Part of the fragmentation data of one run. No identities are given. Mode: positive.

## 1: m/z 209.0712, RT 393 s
56.970: 4
77.042: 10
84.961: 4
95.051: 18
105.038: 100
106.042: 4
117.005: 10
125.061: 4
149.064: 17
160.996: 11
165.999: 5
179.008: 27
181.062: 4
197.018: 57

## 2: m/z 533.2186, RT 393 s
105.036: 86
163.080: 78
164.082: 11
197.018: 10
215.029: 11
362.139: 73
363.142: 9
399.126: 12
503.154: 100
504.158: 30
521.163: 8
530.367: 8
531.306: 7
531.379: 47

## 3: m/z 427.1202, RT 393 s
105.037: 100
160.997: 10
163.080: 57
164.082: 10
179.008: 25
197.019: 48
215.029: 69
216.032: 5
237.051: 6
283.061: 6
399.127: 12
417.130: 7
419.189: 6
427.121: 55

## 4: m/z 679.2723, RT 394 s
337.115: 100
338.119: 21
365.147: 60
366.152: 15
676.424: 4

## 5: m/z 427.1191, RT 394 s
105.036: 100
106.040: 8
160.994: 11
163.080: 54
179.007: 28
197.018: 54
215.029: 75
233.043: 7
255.061: 9
399.124: 18
417.133: 10
419.188: 8
425.231: 8
427.120: 74

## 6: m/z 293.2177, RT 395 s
95.085: 4
105.039: 9
109.103: 5
121.103: 4
150.988: 4
151.117: 4
160.995: 12
179.006: 28
180.004: 4
184.009: 4
197.019: 63
215.029: 100
233.042: 5
291.290: 4

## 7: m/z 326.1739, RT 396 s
95.051: 6
105.036: 100
119.089: 5
135.121: 6
163.081: 24
179.006: 15
197.017: 21
215.028: 46
216.034: 6
217.080: 6
261.111: 7
275.127: 5
309.180: 13
311.202: 5

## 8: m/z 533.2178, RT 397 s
105.037: 9
149.062: 9
151.115: 3
163.080: 10
261.117: 19
295.083: 7
315.133: 3
345.209: 3
362.137: 4
419.185: 3
503.154: 6
530.370: 11
530.391: 11
531.375: 100

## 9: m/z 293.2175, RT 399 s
81.073: 7
105.036: 77
106.043: 7
119.005: 7
137.017: 7
145.022: 16
149.063: 29
160.994: 21
163.033: 36
179.007: 37
181.044: 17
197.018: 63
215.029: 100
267.063: 9

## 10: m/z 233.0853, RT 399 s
77.041: 5
95.051: 6
105.037: 63
106.040: 5
117.003: 4
160.996: 16
179.007: 49
180.010: 5
197.018: 74
198.022: 6
215.029: 100
216.032: 9
219.018: 3

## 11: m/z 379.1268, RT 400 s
77.042: 6
81.074: 6
95.086: 6
105.036: 74
163.080: 100
164.083: 9
197.016: 7
245.077: 6
319.207: 17
337.215: 68
338.218: 14
355.226: 22
377.244: 6
377.332: 9

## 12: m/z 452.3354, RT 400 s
89.062: 26
105.036: 18
111.048: 16
145.127: 26
149.064: 12
155.075: 100
156.079: 16
157.090: 24
163.138: 41
173.087: 16
217.113: 14
317.207: 23
331.162: 38
449.300: 18

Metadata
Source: Homo sapiens
Instrument: impact
Study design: Untargeted LC-MS/MS metabolomics of human urine and stool samples from people with type 1 diabetes and non-diabetic controls, with normal or overweight status. The design supports comparing disease groups and body-weight groups.
Material: Urine
Method: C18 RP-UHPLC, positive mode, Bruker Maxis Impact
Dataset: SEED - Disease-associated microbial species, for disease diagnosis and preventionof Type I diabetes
